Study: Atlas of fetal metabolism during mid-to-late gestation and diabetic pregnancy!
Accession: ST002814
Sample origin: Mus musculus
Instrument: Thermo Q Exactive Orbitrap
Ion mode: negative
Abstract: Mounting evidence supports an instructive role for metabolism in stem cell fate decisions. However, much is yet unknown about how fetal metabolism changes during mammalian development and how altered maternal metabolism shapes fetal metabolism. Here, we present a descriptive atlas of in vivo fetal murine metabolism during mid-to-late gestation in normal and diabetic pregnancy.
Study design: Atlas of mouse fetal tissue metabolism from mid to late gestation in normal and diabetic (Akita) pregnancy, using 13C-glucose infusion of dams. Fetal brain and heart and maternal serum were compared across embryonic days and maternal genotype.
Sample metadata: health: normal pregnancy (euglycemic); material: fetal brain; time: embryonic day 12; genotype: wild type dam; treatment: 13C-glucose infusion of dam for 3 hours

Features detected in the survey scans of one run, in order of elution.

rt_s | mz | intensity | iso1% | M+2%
1298 | 198.948 | 1.8e4 | - | -
1298 | 316.892 | 1.4e4 | - | -
1298 | 300.903 | 1.3e4 | - | -
1301 | 252.943 | 2.6e4 | - | -
1301 | 232.949 | 2.1e4 | - | -
1305 | 332.895 | 4.2e4 | - | -
1305 | 234.944 | 3.4e4 | - | -
1305 | 176.941 | 2.2e4 | - | -
1305 | 184.952 | 2.0e4 | - | -
1305 | 330.921 | 2.0e4 | - | -
1305 | 254.930 | 1.8e4 | - | -
1305 | 194.963 | 1.6e4 | - | -
1308 | 154.958 | 5.9e4 | - | -
1308 | 372.875 | 1.8e4 | - | -
1312 | 183.027 | 6.5e4 | - | -
1312 | 132.983 | 1.6e4 | - | -
1316 | 134.960 | 5.0e4 | - | -
1316 | 315.884 | 1.7e4 | - | -
1316 | 447.995 | 1.2e4 | - | -
1322 | 182.943 | 1.8e4 | - | -
1322 | 78.958 | 1.6e4 | - | -
1322 | 232.936 | 1.3e4 | - | -
1322 | 268.919 | 1.2e4 | - | -
1326 | 182.991 | 8.2e4 | - | -
1326 | 168.960 | 3.7e4 | - | -
1326 | 123.945 | 1.9e4 | - | -
1326 | 212.949 | 1.8e4 | - | -
1326 | 182.999 | 1.4e4 | - | -
1326 | 192.974 | 1.4e4 | - | -
1329 | 166.076 | 1.2e4 | - | -
1333 | 114.950 | 4.7e4 | - | -
1333 | 296.881 | 1.6e4 | - | -
1333 | 288.069 | 1.3e4 | - | -
1333 | 96.959 | 1.2e4 | - | -
1333 | 181.957 | 1.2e4 | - | -
1336 | 154.971 | 3.6e4 | - | -
1340 | 152.982 | 2.7e4 | - | -
1340 | 276.925 | 1.7e4 | - | -
1343 | 90.970 | 2.1e5 | - | -
1343 | 268.070 | 2.4e4 | - | -
1343 | 113.034 | 2.2e4 | - | -
1343 | 234.932 | 1.7e4 | - | -
1343 | 256.890 | 1.6e4 | - | -
1343 | 75.993 | 1.2e4 | - | -
1347 | 74.992 | 6.1e4 | - | -
1347 | 176.935 | 5.7e4 | - | -
1347 | 127.050 | 2.0e4 | - | -
1347 | 214.933 | 1.6e4 | - | -
1354 | 182.899 | 4.2e4 | - | -
1354 | 190.918 | 1.5e4 | - | -
1357 | 156.942 | 1.8e5 | - | -
1357 | 222.914 | 1.1e5 | - | -
1357 | 140.964 | 1.1e5 | 14 | 13
1357 | 180.957 | 9.1e4 | - | -
1357 | 148.960 | 2.5e4 | - | -
1357 | 158.975 | 2.3e4 | - | -
1357 | 121.039 | 2.2e4 | - | -
1357 | 108.019 | 1.8e4 | - | -
1357 | 188.953 | 1.7e4 | - | -
1357 | 152.045 | 1.5e4 | - | -
1357 | 168.947 | 1.3e4 | - | -
1357 | 76.990 | 1.2e4 | - | -
1361 | 184.966 | 1.1e5 | - | -
1361 | 106.040 | 9.1e4 | - | -
1361 | 109.039 | 7.1e4 | - | -
1361 | 246.929 | 6.8e4 | - | -
1361 | 166.956 | 6.7e4 | - | -
1361 | 83.024 | 4.0e4 | - | -
1361 | 136.050 | 4.0e4 | - | -
1361 | 125.034 | 3.5e4 | - | -
1361 | 262.907 | 3.0e4 | - | -
1361 | 328.878 | 2.8e4 | - | -
1361 | 148.050 | 2.7e4 | - | -
1361 | 122.034 | 2.6e4 | - | -
1361 | 107.024 | 2.6e4 | - | -
1361 | 134.034 | 2.4e4 | - | -
1361 | 132.055 | 2.3e4 | - | -
1361 | 306.896 | 2.3e4 | - | -
1361 | 166.060 | 2.0e4 | - | -
1361 | 305.993 | 2.0e4 | - | -
1361 | 312.901 | 1.9e4 | - | -
1361 | 97.039 | 1.9e4 | - | -
1361 | 140.045 | 1.8e4 | - | -
1361 | 95.024 | 1.8e4 | - | -
1361 | 110.034 | 1.6e4 | - | -
1361 | 82.028 | 1.5e4 | - | -
1361 | 150.066 | 1.5e4 | - | -
1361 | 163.061 | 1.5e4 | - | -
1361 | 124.050 | 1.5e4 | - | -
1361 | 206.936 | 1.5e4 | - | -
1361 | 288.886 | 1.4e4 | - | -
1361 | 290.016 | 1.4e4 | - | -
1361 | 123.055 | 1.3e4 | - | -
1361 | 126.029 | 1.3e4 | - | -
1361 | 120.055 | 1.3e4 | - | -
1361 | 138.029 | 1.2e4 | - | -
1364 | 188.938 | 1.8e5 | - | -
1364 | 228.931 | 1.2e5 | - | -
1364 | 206.949 | 7.3e4 | - | -
1364 | 162.959 | 4.2e4 | - | -
1364 | 294.903 | 3.8e4 | - | -
1364 | 377.982 | 2.2e4 | - | -
1364 | 334.894 | 2.0e4 | - | -
1364 | 316.044 | 1.4e4 | - | -
1364 | 272.921 | 1.4e4 | - | -
1367 | 182.937 | 9.3e4 | - | -
1367 | 182.897 | 8.6e4 | - | -
1367 | 182.955 | 8.3e4 | - | -
1367 | 195.905 | 5.3e4 | - | -
1367 | 312.010 | 4.7e4 | - | -
1367 | 134.972 | 4.2e4 | - | -
1367 | 117.927 | 3.9e4 | - | -
1367 | 272.018 | 3.0e4 | - | -
1367 | 192.910 | 2.6e4 | - | -
1367 | 94.968 | 2.2e4 | - | -
1367 | 196.902 | 1.6e4 | - | -
1367 | 114.933 | 1.5e4 | - | -
1367 | 520.808 | 1.5e4 | - | -
1367 | 436.825 | 1.4e4 | - | -
1367 | 498.826 | 1.3e4 | - | -
1371 | 328.924 | 1.9e5 | 16 | -
1371 | 339.199 | 6.0e4 | 23 | -
1371 | 290.028 | 4.7e4 | - | -
1371 | 155.945 | 1.4e4 | - | -
1374 | 406.901 | 1.7e5 | 21 | 15
1374 | 232.924 | 1.5e5 | - | -
1374 | 154.946 | 1.5e5 | - | -
1374 | 173.956 | 1.2e5 | 15 | -
1374 | 297.152 | 1.0e5 | 16 | -
1374 | 235.120 | 5.8e4 | - | -
1374 | 392.862 | 5.2e4 | 21 | -
1374 | 414.844 | 4.2e4 | 20 | -
1374 | 265.147 | 4.1e4 | - | -
1374 | 292.191 | 3.9e4 | - | -
1374 | 318.903 | 3.2e4 | - | -
1374 | 310.901 | 2.9e4 | - | -
1374 | 221.153 | 2.3e4 | - | -
1374 | 207.011 | 2.2e4 | - | -
1374 | 185.029 | 2.1e4 | - | -
1374 | 316.906 | 2.0e4 | - | -
1374 | 388.891 | 1.8e4 | - | -
1374 | 299.258 | 1.7e4 | - | -
1374 | 361.259 | 1.7e4 | - | -
1374 | 234.920 | 1.7e4 | - | -
1374 | 276.196 | 1.7e4 | - | -
1374 | 148.951 | 1.5e4 | - | -
1374 | 156.954 | 1.5e4 | - | -
1374 | 430.870 | 1.3e4 | - | -
1374 | 166.111 | 1.2e4 | - | -
1374 | 253.144 | 1.2e4 | - | -
1377 | 490.872 | 1.1e5 | - | -
1377 | 492.870 | 8.9e4 | - | -
1377 | 174.953 | 7.6e4 | - | -
1377 | 189.130 | 7.0e4 | - | -
1377 | 488.876 | 5.7e4 | - | -
1377 | 272.882 | 5.2e4 | - | -
1377 | 208.933 | 3.6e4 | - | -
1377 | 494.866 | 3.5e4 | - | -
1377 | 485.132 | 3.4e4 | - | -
1377 | 499.148 | 2.7e4 | - | -
1377 | 484.878 | 2.7e4 | 26 | -
1377 | 233.923 | 2.3e4 | - | -
1377 | 428.872 | 1.7e4 | - | -
1377 | 471.116 | 1.5e4 | - | -
1377 | 313.930 | 1.5e4 | - | -
1377 | 292.891 | 1.5e4 | - | -
1377 | 311.294 | 1.5e4 | - | -
1377 | 207.138 | 1.2e4 | - | -
1377 | 420.853 | 1.2e4 | - | -
1381 | 235.181 | 8.4e4 | 14 | -
1381 | 235.953 | 6.7e4 | - | -
1381 | 194.939 | 3.7e4 | - | -
1381 | 226.180 | 3.6e4 | - | -
1381 | 105.934 | 2.9e4 | - | -
1381 | 247.181 | 2.7e4 | - | -
1381 | 160.075 | 2.2e4 | - | -
1381 | 133.064 | 2.0e4 | - | -
1381 | 248.165 | 1.9e4 | - | -
1381 | 236.165 | 1.6e4 | - | -
1381 | 210.930 | 1.6e4 | - | -
1381 | 510.874 | 1.3e4 | - | -
1381 | 329.287 | 1.2e4 | - | -
1381 | 278.186 | 1.2e4 | - | -
1384 | 182.987 | 9.4e4 | - | -
1384 | 411.088 | 6.8e4 | 21 | -
1384 | 248.972 | 5.1e4 | - | -
1384 | 343.062 | 4.4e4 | - | -
1384 | 205.158 | 3.6e4 | - | -
1384 | 94.969 | 3.3e4 | - | -
1384 | 358.879 | 2.7e4 | - | -
1384 | 184.951 | 2.7e4 | - | -
1384 | 160.910 | 2.6e4 | - | -
1384 | 123.901 | 2.6e4 | - | -
1384 | 116.933 | 2.5e4 | - | -
1384 | 158.910 | 2.2e4 | - | -
1384 | 233.190 | 2.1e4 | - | -
1384 | 167.118 | 1.7e4 | - | -
1384 | 336.326 | 1.4e4 | - | -
1384 | 224.929 | 1.3e4 | - | -
1387 | 191.018 | 8.2e4 | 23 | 26
1387 | 114.935 | 5.2e4 | - | -
1387 | 182.930 | 4.5e4 | - | -
1387 | 184.989 | 2.8e4 | - | -
1387 | 96.983 | 2.6e4 | - | -
1387 | 163.111 | 2.2e4 | - | -
1387 | 186.517 | 1.7e4 | - | -
1387 | 118.008 | 1.4e4 | - | -
1391 | 182.989 | 1.1e5 | - | -
1391 | 120.044 | 2.8e4 | - | -
1391 | 140.010 | 1.2e4 | - | -
1394 | 94.989 | 3.4e4 | - | -
1398 | 200.911 | 1.5e4 | - | -
1402 | 126.903 | 1.2e4 | - | -
1409 | 335.901 | 2.2e4 | - | -
1413 | 186.932 | 2.7e4 | - | -
1413 | 166.045 | 1.5e4 | - | -
1416 | 396.024 | 4.5e4 | - | -
1416 | 167.052 | 1.7e4 | - | -
1416 | 109.940 | 1.5e4 | - | -
1416 | 374.042 | 1.3e4 | - | -
1420 | 398.020 | 2.3e4 | - | -
1420 | 182.944 | 2.1e4 | - | -
1423 | 124.006 | 1.7e4 | - | -
1427 | 336.897 | 7.7e4 | 25 | -
1427 | 184.937 | 6.2e4 | - | -
1427 | 381.904 | 1.2e4 | - | -
1431 | 518.847 | 1.2e4 | - | -
1431 | 183.000 | 1.2e4 | - | -
1434 | 79.955 | 2.4e4 | - | -
1434 | 94.982 | 1.7e4 | - | -
1438 | 184.987 | 3.9e4 | - | -
1438 | 109.003 | 2.1e4 | - | -
1441 | 184.952 | 3.0e4 | - | -
1441 | 94.970 | 2.7e4 | - | -
1441 | 439.874 | 1.5e4 | - | -
1445 | 136.947 | 3.8e4 | - | -
1445 | 95.003 | 2.3e4 | - | -
1449 | 95.004 | 2.5e4 | - | -
1449 | 169.086 | 1.4e4 | - | -
1449 | 141.936 | 1.3e4 | - | -
1452 | 182.930 | 4.0e4 | - | -
1452 | 379.908 | 1.8e4 | - | -
1456 | 183.027 | 9.5e4 | - | -
1456 | 185.026 | 3.3e4 | - | -
1456 | 302.927 | 3.1e4 | - | -
1456 | 166.109 | 1.9e4 | - | -
1456 | 77.013 | 1.8e4 | - | -
1463 | 182.896 | 1.1e5 | - | -
1463 | 440.871 | 2.4e4 | - | -
1463 | 94.976 | 1.7e4 | - | -
1463 | 167.052 | 1.5e4 | - | -
1466 | 184.931 | 3.9e4 | - | -
1470 | 182.935 | 1.2e5 | - | -
1470 | 166.029 | 2.5e4 | - | -
1474 | 424.911 | 1.2e4 | - | -
1477 | 182.899 | 7.8e4 | - | -
1477 | 94.955 | 2.7e4 | - | -
1477 | 182.979 | 2.4e4 | - | -
1477 | 184.895 | 2.4e4 | - | -
1484 | 182.992 | 9.8e4 | - | -
1484 | 241.964 | 2.2e4 | - | -
1488 | 380.904 | 3.9e4 | - | -
1488 | 301.931 | 1.7e4 | - | -
1492 | 166.109 | 2.2e4 | - | -
1492 | 167.052 | 1.6e4 | - | -
1499 | 183.030 | 9.6e4 | - | -
1510 | 77.013 | 1.8e4 | - | -
1517 | 166.060 | 1.5e4 | - | -
1520 | 182.998 | 2.7e4 | - | -
1520 | 109.003 | 1.9e4 | - | -
1524 | 183.027 | 1.0e5 | - | -
1524 | 194.905 | 3.0e4 | - | -
1524 | 184.951 | 2.9e4 | - | -
1528 | 182.900 | 5.3e4 | - | -
1538 | 183.031 | 7.2e4 | - | -
1542 | 182.943 | 2.2e4 | - | -
1549 | 182.996 | 3.3e4 | - | -
1553 | 94.991 | 3.5e4 | - | -
1557 | 167.052 | 2.0e4 | - | -
1560 | 166.060 | 1.7e4 | - | -
1564 | 79.955 | 2.6e4 | - | -
1564 | 106.040 | 1.8e4 | - | -
1567 | 182.987 | 9.9e4 | - | -
1567 | 116.927 | 4.9e4 | - | -
1567 | 194.905 | 3.5e4 | - | -
1571 | 184.986 | 4.0e4 | - | -
1571 | 166.076 | 3.0e4 | - | -
1578 | 182.937 | 1.0e5 | - | -
1581 | 166.078 | 2.7e4 | - | -
1585 | 182.993 | 3.1e4 | - | -
1592 | 183.026 | 8.0e4 | - | -
1596 | 182.979 | 2.7e4 | - | -
1596 | 167.052 | 1.9e4 | - | -
1599 | 184.951 | 2.8e4 | - | -
1599 | 166.046 | 1.8e4 | - | -
1609 | 182.956 | 8.4e4 | - | -
1613 | 182.998 | 2.4e4 | - | -
1616 | 167.052 | 2.0e4 | - | -
1620 | 106.040 | 5.0e4 | - | -
1620 | 165.996 | 2.7e4 | - | -
1634 | 167.052 | 2.1e4 | - | -
1641 | 182.894 | 2.5e4 | - | -
1641 | 77.013 | 1.9e4 | - | -
1644 | 166.075 | 2.8e4 | - | -
1648 | 166.030 | 2.8e4 | - | -
1651 | 183.030 | 1.0e5 | - | -
1651 | 182.930 | 4.7e4 | - | -
1651 | 185.028 | 3.5e4 | - | -
1651 | 166.110 | 2.5e4 | - | -
1658 | 166.077 | 2.8e4 | - | -
